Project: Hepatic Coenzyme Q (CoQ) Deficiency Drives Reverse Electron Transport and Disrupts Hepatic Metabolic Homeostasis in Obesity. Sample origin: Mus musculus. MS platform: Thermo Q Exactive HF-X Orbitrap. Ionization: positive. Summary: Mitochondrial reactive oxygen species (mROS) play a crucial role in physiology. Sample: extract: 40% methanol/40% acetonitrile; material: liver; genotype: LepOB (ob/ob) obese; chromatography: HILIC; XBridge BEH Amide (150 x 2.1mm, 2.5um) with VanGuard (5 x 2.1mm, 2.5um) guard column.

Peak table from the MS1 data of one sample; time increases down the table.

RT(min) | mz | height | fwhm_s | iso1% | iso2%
3.89 | 286.036 | 5.8e4 | 9 | - | -
3.89 | 103.055 | 5.7e4 | 9 | - | -
3.89 | 144.951 | 3.3e4 | 28 | - | -
3.89 | 250.043 | 2.9e4 | 7 | - | -
3.89 | 244.026 | 2.8e4 | 7 | - | -
3.89 | 368.039 | 2.6e4 | 9 | - | -
3.89 | 245.060 | 2.1e4 | 7 | - | -
3.89 | 217.046 | 1.7e4 | 52 | - | -
3.91 | 147.984 | 1.9e5 | 63 | - | -
3.91 | 147.978 | 4.1e4 | 83 | - | -
3.91 | 349.990 | 1.8e4 | 7 | - | -
3.91 | 316.014 | 1.8e4 | 9 | - | -
3.93 | 175.985 | 4.2e4 | 141 | - | -
3.93 | 378.960 | 4.1e4 | 38 | - | -
3.93 | 298.953 | 1.6e4 | 30 | - | -
3.93 | 202.969 | 1.5e4 | 39 | - | -
3.93 | 418.848 | 1.5e4 | 13 | - | -
3.96 | 204.940 | 1.4e5 | 47 | - | -
3.96 | 192.888 | 4.8e4 | 93 | - | -
3.96 | 220.895 | 3.7e4 | 58 | - | -
3.96 | 416.111 | 2.6e4 | 6 | - | -
3.96 | 159.113 | 2.1e4 | 34 | - | -
3.96 | 321.952 | 1.8e4 | 33 | - | -
3.96 | 284.972 | 1.5e4 | 32 | - | -
3.98 | 286.943 | 8.8e4 | 42 | - | -
3.98 | 344.880 | 2.9e4 | 29 | - | -
3.98 | 386.890 | 2.9e4 | 38 | - | -
3.98 | 308.886 | 2.4e4 | 45 | - | -
3.98 | 199.949 | 1.8e4 | 42 | - | -
3.98 | 388.342 | 1.7e4 | 46 | - | -
3.98 | 450.844 | 1.5e4 | 10 | - | -
3.98 | 139.973 | 1.5e4 | 12 | - | -
4.00 | 233.079 | 1.7e5 | 90 | 11 | -
4.00 | 210.899 | 9.4e4 | 88 | - | -
4.00 | 96.958 | 5.8e4 | 92 | - | -
4.00 | 171.993 | 3.0e4 | 82 | - | -
4.00 | 403.233 | 2.4e4 | 68 | - | -
4.00 | 146.948 | 1.5e4 | 84 | - | -
4.03 | 143.995 | 1.1e5 | 17 | - | -
4.03 | 145.015 | 2.9e4 | 13 | - | -
4.03 | 181.974 | 2.3e4 | 39 | - | -
4.03 | 380.956 | 2.3e4 | 37 | - | -
4.03 | 182.026 | 2.1e4 | 14 | - | -
4.03 | 307.161 | 2.0e4 | 15 | - | -
4.03 | 409.183 | 2.0e4 | 88 | - | -
4.03 | 276.890 | 1.7e4 | 41 | - | -
4.03 | 263.977 | 1.7e4 | 38 | - | -
4.06 | 137.107 | 1.6e5 | 28 | - | -
4.06 | 269.021 | 7.2e4 | 9 | 29 | 45
4.06 | 166.073 | 4.1e4 | 9 | - | -
4.06 | 204.028 | 3.5e4 | 11 | - | -
4.06 | 251.068 | 3.1e4 | 9 | - | -
4.06 | 140.997 | 2.9e4 | 45 | - | -
4.06 | 410.041 | 1.7e4 | 7 | - | -
4.08 | 133.960 | 1.0e5 | 88 | - | -
4.08 | 230.070 | 9.7e4 | 9 | - | -
4.08 | 334.055 | 8.2e4 | 8 | - | -
4.08 | 216.059 | 7.3e4 | 9 | - | -
4.08 | 202.119 | 6.9e4 | 12 | - | -
4.08 | 252.052 | 6.2e4 | 11 | - | -
4.08 | 236.916 | 5.2e4 | 57 | - | -
4.08 | 292.044 | 5.1e4 | 8 | - | -
4.08 | 258.069 | 5.0e4 | 8 | - | -
4.08 | 293.078 | 3.9e4 | 8 | - | -
4.08 | 187.999 | 3.7e4 | 80 | - | -
4.08 | 316.006 | 3.7e4 | 8 | - | -
4.08 | 253.037 | 3.6e4 | 9 | - | -
4.08 | 271.097 | 3.6e4 | 9 | - | -
4.08 | 270.062 | 3.6e4 | 9 | - | -
4.08 | 222.893 | 3.3e4 | 50 | - | -
4.08 | 381.977 | 2.7e4 | 8 | - | -
4.08 | 358.016 | 2.6e4 | 8 | - | -
4.08 | 374.047 | 2.5e4 | 9 | - | -
4.08 | 210.041 | 2.4e4 | 8 | - | -
4.08 | 248.043 | 2.3e4 | 8 | - | -
4.08 | 416.058 | 1.8e4 | 8 | - | -
4.08 | 387.994 | 1.7e4 | 14 | - | -
4.08 | 298.061 | 1.6e4 | 5 | - | -
4.08 | 147.013 | 1.6e4 | 85 | - | -
4.10 | 116.107 | 1.9e5 | 18 | 10 | -
4.10 | 139.050 | 8.9e4 | 5 | - | -
4.10 | 252.102 | 3.7e4 | 9 | - | -
4.10 | 248.081 | 3.2e4 | 7 | - | -
4.10 | 276.013 | 2.8e4 | 8 | - | -
4.10 | 202.994 | 2.4e4 | 44 | - | -
4.10 | 282.029 | 2.2e4 | 19 | - | -
4.10 | 117.103 | 1.9e4 | 103 | - | -
4.12 | 322.023 | 2.2e4 | 9 | - | -
4.12 | 250.034 | 1.5e4 | 8 | - | -
4.14 | 194.886 | 4.9e4 | 90 | - | -
4.14 | 372.319 | 2.5e4 | 154 | - | -
4.16 | 212.897 | 9.4e4 | 85 | - | -
4.16 | 253.239 | 1.7e4 | 21 | - | -
4.18 | 189.053 | 6.7e4 | 89 | - | -
4.21 | 237.911 | 1.9e5 | 90 | - | -
4.21 | 162.929 | 8.5e4 | 46 | - | -
4.21 | 140.038 | 4.5e4 | 7 | - | -
4.21 | 152.949 | 3.8e4 | 84 | - | -
4.21 | 334.865 | 2.6e4 | 45 | - | -
4.21 | 440.829 | 1.8e4 | 10 | - | -
4.21 | 356.818 | 1.8e4 | 75 | - | -
4.24 | 274.941 | 1.6e5 | 53 | 10 | 88
4.24 | 268.893 | 7.9e4 | 47 | - | -
4.24 | 350.896 | 3.5e4 | 45 | - | -
4.24 | 374.858 | 3.0e4 | 15 | - | -
4.24 | 171.077 | 2.8e4 | 9 | - | -
4.24 | 137.984 | 2.4e4 | 89 | - | -
4.24 | 240.121 | 2.4e4 | 7 | - | -
4.24 | 351.099 | 1.6e4 | 13 | - | -
4.26 | 158.118 | 1.3e5 | 9 | - | -
4.26 | 183.044 | 7.1e4 | 4 | - | -
4.26 | 278.938 | 3.1e4 | 48 | - | -
4.26 | 261.110 | 2.5e4 | 14 | - | -
4.26 | 144.063 | 2.1e4 | 13 | - | -
4.26 | 134.118 | 1.8e4 | 13 | - | -
4.28 | 168.946 | 1.2e5 | 47 | - | -
4.28 | 274.910 | 1.0e5 | 13 | - | -
4.28 | 542.174 | 1.0e5 | 7 | 19 | -
4.28 | 212.103 | 6.4e4 | 7 | - | -
4.28 | 241.153 | 6.3e4 | 105 | - | -
4.28 | 162.993 | 4.8e4 | 54 | - | -
4.28 | 340.882 | 3.9e4 | 10 | - | -
4.28 | 156.033 | 3.9e4 | 7 | - | -
4.28 | 318.900 | 3.2e4 | 13 | - | -
4.28 | 316.188 | 2.6e4 | 10 | - | -
4.28 | 89.072 | 2.4e4 | 118 | - | -
4.28 | 705.583 | 2.3e4 | 13 | 48 | -
4.28 | 402.883 | 2.2e4 | 12 | - | -
4.28 | 293.102 | 1.9e4 | 8 | - | -
4.28 | 281.090 | 1.9e4 | 39 | - | -
4.28 | 134.097 | 1.8e4 | 19 | - | -
4.28 | 157.084 | 1.7e4 | 16 | - | -
4.28 | 241.156 | 1.6e4 | 33 | - | -
4.28 | 172.170 | 1.5e4 | 58 | - | -
4.31 | 212.149 | 1.6e5 | 58 | 9 | -
4.31 | 177.139 | 1.2e5 | 44 | 13 | -
4.31 | 271.591 | 9.3e4 | 5 | - | -
4.31 | 219.098 | 8.9e4 | 5 | - | -
4.31 | 244.079 | 8.6e4 | 11 | - | -
4.31 | 240.056 | 8.2e4 | 48 | - | -
4.31 | 107.071 | 7.8e4 | 20 | - | -
4.31 | 241.079 | 6.9e4 | 7 | - | -
4.31 | 228.098 | 6.7e4 | 5 | - | -
4.31 | 144.928 | 6.6e4 | 83 | - | -
4.31 | 301.141 | 5.7e4 | 98 | 20 | -
4.31 | 335.125 | 5.3e4 | 40 | - | -
4.31 | 191.154 | 5.0e4 | 105 | - | -
4.31 | 214.032 | 4.9e4 | 8 | - | -
4.31 | 242.054 | 3.9e4 | 59 | - | -
4.31 | 164.991 | 2.3e4 | 21 | - | -
4.31 | 136.073 | 2.1e4 | 13 | - | -
4.31 | 296.918 | 1.9e4 | 31 | - | -
4.31 | 252.123 | 1.9e4 | 5 | - | -
4.31 | 250.892 | 1.7e4 | 45 | - | -
4.31 | 316.921 | 1.7e4 | 46 | - | -
4.31 | 381.297 | 1.7e4 | 8 | - | -
4.31 | 229.051 | 1.6e4 | 7 | - | -
4.31 | 231.066 | 1.5e4 | 13 | - | -
4.33 | 112.087 | 1.9e5 | 7 | - | -
4.33 | 371.316 | 1.0e5 | 170 | - | -
4.33 | 152.071 | 8.8e4 | 12 | - | -
4.33 | 104.071 | 7.6e4 | 11 | - | -
4.33 | 313.143 | 7.3e4 | 136 | - | -
4.33 | 393.297 | 6.2e4 | 25 | 28 | -
4.33 | 413.266 | 5.2e4 | 16 | 31 | -
4.33 | 194.079 | 4.2e4 | 13 | - | -
4.33 | 128.107 | 3.3e4 | 25 | - | -
4.33 | 155.070 | 3.1e4 | 9 | - | -
4.33 | 136.062 | 2.4e4 | 10 | - | -
4.33 | 213.160 | 2.4e4 | 72 | - | -
4.33 | 196.181 | 2.3e4 | 30 | - | -
4.33 | 221.138 | 2.2e4 | 79 | - | -
4.33 | 163.123 | 2.1e4 | 24 | - | -
4.33 | 130.967 | 2.1e4 | 13 | - | -
4.33 | 243.134 | 1.9e4 | 9 | - | -
4.33 | 315.087 | 1.9e4 | 11 | - | -
4.33 | 251.185 | 1.8e4 | 32 | - | -
4.33 | 337.142 | 1.8e4 | 9 | - | -
4.33 | 157.134 | 1.8e4 | 87 | - | -
4.33 | 129.066 | 1.8e4 | 10 | - | -
4.33 | 145.015 | 1.7e4 | 8 | - | -
4.33 | 251.056 | 1.6e4 | 5 | - | -
4.33 | 227.175 | 1.6e4 | 16 | - | -
4.33 | 295.098 | 1.6e4 | 40 | - | -
4.33 | 276.196 | 1.5e4 | 8 | - | -
4.35 | 265.116 | 9.0e4 | 12 | - | -
4.35 | 222.113 | 6.9e4 | 12 | - | -
4.35 | 158.154 | 5.5e4 | 56 | - | -
4.35 | 192.102 | 5.5e4 | 30 | - | -
4.35 | 165.139 | 5.4e4 | 25 | - | -
4.35 | 330.137 | 4.5e4 | 12 | - | -
4.35 | 189.073 | 4.3e4 | 8 | - | -
4.35 | 227.035 | 4.1e4 | 20 | - | -
4.35 | 289.071 | 3.4e4 | 9 | - | -
4.35 | 97.077 | 3.3e4 | 23 | - | -
4.35 | 251.989 | 3.2e4 | 6 | - | -
4.35 | 281.048 | 3.0e4 | 9 | - | -
4.35 | 278.065 | 2.7e4 | 5 | - | -
4.35 | 143.118 | 2.5e4 | 14 | - | -
4.35 | 172.097 | 2.4e4 | 21 | - | -
4.35 | 205.170 | 2.3e4 | 100 | - | -
4.35 | 156.138 | 2.0e4 | 52 | - | -
4.35 | 206.118 | 1.8e4 | 45 | - | -
4.35 | 700.627 | 1.8e4 | 38 | - | -
4.35 | 359.371 | 1.7e4 | 20 | - | -
4.35 | 86.061 | 1.6e4 | 15 | - | -
4.35 | 334.137 | 1.6e4 | 5 | - | -
4.35 | 180.102 | 1.6e4 | 13 | - | -
4.35 | 106.087 | 1.5e4 | 33 | - | -
4.37 | 166.108 | 1.6e5 | 6 | - | -
4.37 | 167.049 | 1.6e5 | 9 | - | -
4.37 | 157.061 | 1.4e5 | 7 | - | -
4.37 | 359.124 | 1.3e5 | 8 | - | -
4.37 | 209.979 | 1.3e5 | 5 | - | -
4.37 | 189.031 | 6.4e4 | 7 | - | -
4.37 | 95.061 | 6.3e4 | 5 | - | -
4.37 | 430.162 | 6.1e4 | 5 | - | -
4.37 | 288.087 | 5.8e4 | 11 | - | -
4.37 | 240.109 | 5.5e4 | 8 | - | -
4.37 | 386.124 | 5.2e4 | 7 | - | -
4.37 | 300.126 | 3.5e4 | 13 | - | -
4.37 | 257.100 | 2.8e4 | 9 | - | -
4.37 | 197.165 | 2.4e4 | 20 | - | -
4.37 | 261.076 | 2.1e4 | 7 | - | -
4.37 | 330.098 | 2.0e4 | 8 | - | -
4.37 | 287.092 | 1.9e4 | 8 | - | -
4.37 | 207.159 | 1.9e4 | 153 | - | -
4.37 | 247.227 | 1.9e4 | 27 | - | -
4.37 | 457.161 | 1.8e4 | 8 | - | -
4.37 | 81.045 | 1.8e4 | 15 | - | -
4.37 | 263.056 | 1.8e4 | 8 | - | -
4.37 | 344.114 | 1.8e4 | 7 | - | -
4.37 | 375.098 | 1.7e4 | 15 | - | -
4.37 | 184.145 | 1.6e4 | 9 | - | -
4.40 | 198.087 | 1.4e5 | 6 | - | -
4.40 | 463.979 | 1.0e5 | 6 | - | -
4.40 | 244.014 | 8.4e4 | 8 | - | -
4.40 | 157.080 | 7.8e4 | 4 | 17 | -
4.40 | 246.013 | 5.3e4 | 8 | - | -
4.40 | 202.988 | 3.8e4 | 5 | - | -
4.40 | 227.043 | 3.3e4 | 5 | - | -
4.40 | 343.004 | 3.1e4 | 24 | - | -
4.40 | 196.154 | 1.9e4 | 19 | - | -
4.40 | 101.116 | 1.8e4 | 81 | - | -
4.40 | 604.959 | 1.6e4 | 7 | - | -
4.40 | 257.073 | 1.5e4 | 13 | - | -
4.42 | 817.041 | 4.2e4 | 17 | - | -
4.42 | 254.080 | 2.7e4 | 5 | - | -
4.42 | 345.002 | 2.6e4 | 35 | - | -
4.42 | 229.034 | 2.5e4 | 37 | - | -
4.42 | 332.947 | 2.3e4 | 6 | - | -
4.42 | 547.026 | 2.0e4 | 10 | - | -
4.42 | 327.008 | 1.9e4 | 140 | - | -
4.44 | 670.045 | 7.5e4 | 16 | - | -
4.44 | 795.060 | 7.4e4 | 12 | - | -
4.44 | 129.021 | 4.0e4 | 11 | - | -
4.44 | 91.055 | 3.6e4 | 103 | - | -
4.44 | 163.075 | 3.5e4 | 85 | - | -
4.44 | 628.076 | 3.1e4 | 7 | - | -
4.44 | 797.055 | 2.7e4 | 10 | - | -
4.44 | 84.045 | 2.6e4 | 22 | - | -
4.44 | 898.091 | 2.6e4 | 8 | - | -
4.44 | 721.561 | 1.9e4 | 7 | - | -
4.44 | 710.570 | 1.9e4 | 5 | - | -
4.44 | 232.170 | 1.8e4 | 86 | - | -
4.44 | 113.060 | 1.6e4 | 82 | - | -
4.46 | 376.051 | 1.9e5 | 8 | - | -
4.46 | 282.120 | 1.3e5 | 7 | - | -
4.46 | 626.081 | 1.1e5 | 8 | - | -
4.46 | 648.063 | 9.3e4 | 10 | - | -
4.46 | 240.181 | 6.8e4 | 27 | - | -
4.46 | 177.139 | 5.1e4 | 5 | - | -
4.46 | 400.029 | 4.6e4 | 13 | - | -
4.46 | 751.095 | 3.9e4 | 7 | - | -
4.46 | 378.047 | 3.4e4 | 11 | - | -
4.46 | 596.546 | 3.1e4 | 11 | - | -
4.46 | 534.039 | 2.6e4 | 8 | - | -
4.46 | 80.965 | 2.4e4 | 8 | - | -
4.46 | 399.037 | 2.2e4 | 14 | - | -
4.48 | 189.087 | 1.8e5 | 15 | 10 | -
4.48 | 545.030 | 8.7e4 | 50 | - | -
4.48 | 110.008 | 5.5e4 | 11 | - | -
4.48 | 252.036 | 3.2e4 | 6 | - | -
4.48 | 328.233 | 2.2e4 | 19 | - | -
4.48 | 196.145 | 2.0e4 | 11 | - | -
4.48 | 125.673 | 1.9e4 | 20 | - | -
4.48 | 179.126 | 1.8e4 | 108 | - | -
4.48 | 149.003 | 1.7e4 | 25 | - | -
4.48 | 126.373 | 1.5e4 | 6 | - | -
4.50 | 172.061 | 8.4e4 | 15 | - | -
4.50 | 284.207 | 5.9e4 | 17 | - | -
4.50 | 257.117 | 5.1e4 | 10 | - | -
4.50 | 398.900 | 4.1e4 | 11 | - | -
4.50 | 118.066 | 4.0e4 | 12 | - | -
4.50 | 585.555 | 3.7e4 | 8 | - | -
4.50 | 395.025 | 2.9e4 | 6 | - | -
4.50 | 659.053 | 2.5e4 | 10 | - | -
4.50 | 507.146 | 2.5e4 | 7 | - | -
4.50 | 136.022 | 2.4e4 | 117 | - | -
4.50 | 122.097 | 2.3e4 | 53 | - | -
4.50 | 195.088 | 1.9e4 | 161 | - | -
4.50 | 650.059 | 1.8e4 | 7 | - | -
4.50 | 223.097 | 1.7e4 | 9 | - | -
4.52 | 130.050 | 1.0e5 | 18 | - | -
4.52 | 399.199 | 1.0e5 | 6 | - | -
4.52 | 388.018 | 9.7e4 | 7 | - | -
4.52 | 378.210 | 8.6e4 | 8 | - | -
4.52 | 400.898 | 6.0e4 | 11 | - | -
4.52 | 692.027 | 3.7e4 | 33 | - | -
4.52 | 261.181 | 2.8e4 | 5 | - | -
4.52 | 474.953 | 2.7e4 | 7 | - | -
4.52 | 171.138 | 2.6e4 | 31 | - | -
4.52 | 180.008 | 2.2e4 | 12 | - | -
4.52 | 145.044 | 1.9e4 | 10 | - | -
4.52 | 198.019 | 1.8e4 | 10 | - | -
4.52 | 253.037 | 1.7e4 | 7 | - | -
4.54 | 386.020 | 8.5e4 | 8 | - | -
4.54 | 216.054 | 7.9e4 | 10 | - | -
4.54 | 328.148 | 6.1e4 | 11 | - | -
4.54 | 96.079 | 5.6e4 | 10 | - | -
4.54 | 313.964 | 4.6e4 | 12 | - | -
4.54 | 297.087 | 4.3e4 | 6 | - | -
4.54 | 402.896 | 3.2e4 | 8 | - | -
4.54 | 170.989 | 3.0e4 | 45 | - | -
4.54 | 236.162 | 2.7e4 | 8 | - | -
4.54 | 493.514 | 2.0e4 | 12 | - | -
4.56 | 290.157 | 7.8e4 | 11 | - | -
4.56 | 118.404 | 3.6e4 | 12 | - | -
4.56 | 117.771 | 3.5e4 | 10 | - | -
4.56 | 287.065 | 3.2e4 | 5 | - | -
4.56 | 298.057 | 3.0e4 | 8 | - | -
4.56 | 390.016 | 2.6e4 | 6 | - | -
4.56 | 80.050 | 2.5e4 | 19 | - | -
4.56 | 117.769 | 2.3e4 | 14 | - | -
4.56 | 388.342 | 1.9e4 | 22 | - | -
4.56 | 323.062 | 1.5e4 | 8 | - | -
4.58 | 118.040 | 9.8e4 | 12 | - | -
4.58 | 273.121 | 4.5e4 | 10 | - | -
4.58 | 118.135 | 4.4e4 | 10 | - | -
4.58 | 258.144 | 4.2e4 | 8 | - | -
4.58 | 222.071 | 3.5e4 | 11 | - | -
4.58 | 172.170 | 2.1e4 | 26 | - | -
4.58 | 118.405 | 1.9e4 | 11 | - | -
4.58 | 251.185 | 1.8e4 | 23 | - | -
4.60 | 295.001 | 1.3e5 | 51 | - | -
4.60 | 176.066 | 1.0e5 | 13 | - | -
4.60 | 441.997 | 1.0e5 | 36 | - | -
4.60 | 567.012 | 4.8e4 | 27 | - | -
4.60 | 230.070 | 2.5e4 | 8 | - | -
4.60 | 861.006 | 1.8e4 | 16 | - | -
4.60 | 503.972 | 1.7e4 | 13 | - | -
4.60 | 520.333 | 1.7e4 | 148 | - | -
4.62 | 316.982 | 1.8e5 | 37 | - | -
4.62 | 118.110 | 1.2e5 | 5 | - | -
4.62 | 588.994 | 4.7e4 | 22 | - | -
4.62 | 610.976 | 4.6e4 | 17 | - | -
4.62 | 392.288 | 3.3e4 | 68 | - | -
4.62 | 222.893 | 2.9e4 | 13 | - | -
4.62 | 476.204 | 2.8e4 | 10 | - | -
4.62 | 443.993 | 2.0e4 | 31 | - | -
4.64 | 102.128 | 1.6e5 | 9 | - | -
4.64 | 130.086 | 1.4e5 | 13 | - | -
4.64 | 463.979 | 1.0e5 | 18 | - | -
4.64 | 125.108 | 6.1e4 | 6 | - | -
4.64 | 322.848 | 5.1e4 | 17 | - | -
4.64 | 416.930 | 2.6e4 | 17 | - | -
4.64 | 735.991 | 2.1e4 | 13 | - | -
4.64 | 318.978 | 1.8e4 | 37 | - | -
4.64 | 465.975 | 1.8e4 | 8 | - | -
4.64 | 422.946 | 1.7e4 | 13 | - | -
4.64 | 139.098 | 1.5e4 | 6 | - | -
4.64 | 247.227 | 1.5e4 | 32 | - | -
4.66 | 128.954 | 1.9e5 | 17 | - | -
4.66 | 209.979 | 9.7e4 | 21 | - | -
4.66 | 104.071 | 9.1e4 | 11 | - | -
4.66 | 246.181 | 3.9e4 | 5 | - | -
4.66 | 269.933 | 3.9e4 | 22 | - | -
4.66 | 275.950 | 3.2e4 | 13 | - | -
4.66 | 326.844 | 3.1e4 | 15 | - | -
4.66 | 84.081 | 2.2e4 | 14 | - | -
4.66 | 90.064 | 1.8e4 | 25 | - | -
4.66 | 145.014 | 1.6e4 | 13 | - | -
4.66 | 154.947 | 1.6e4 | 8 | - | -
4.68 | 391.284 | 9.7e4 | 215 | - | -
4.68 | 185.959 | 4.2e4 | 21 | - | -
4.68 | 356.975 | 4.0e4 | 18 | - | -
4.68 | 152.949 | 3.2e4 | 12 | - | -
4.68 | 227.035 | 2.7e4 | 15 | - | -
4.68 | 330.137 | 2.3e4 | 9 | - | -
4.68 | 140.997 | 1.9e4 | 27 | - | -
4.68 | 839.023 | 1.9e4 | 33 | - | -
4.68 | 167.154 | 1.8e4 | 41 | - | -
4.68 | 147.978 | 1.7e4 | 12 | - | -
4.68 | 156.138 | 1.7e4 | 31 | - | -
4.68 | 309.926 | 1.7e4 | 13 | - | -
4.68 | 217.046 | 1.7e4 | 12 | - | -
4.68 | 204.940 | 1.6e4 | 13 | - | -
4.68 | 179.995 | 1.5e4 | 26 | - | -
4.71 | 123.965 | 1.4e5 | 13 | - | -
4.71 | 210.899 | 5.5e4 | 13 | - | -
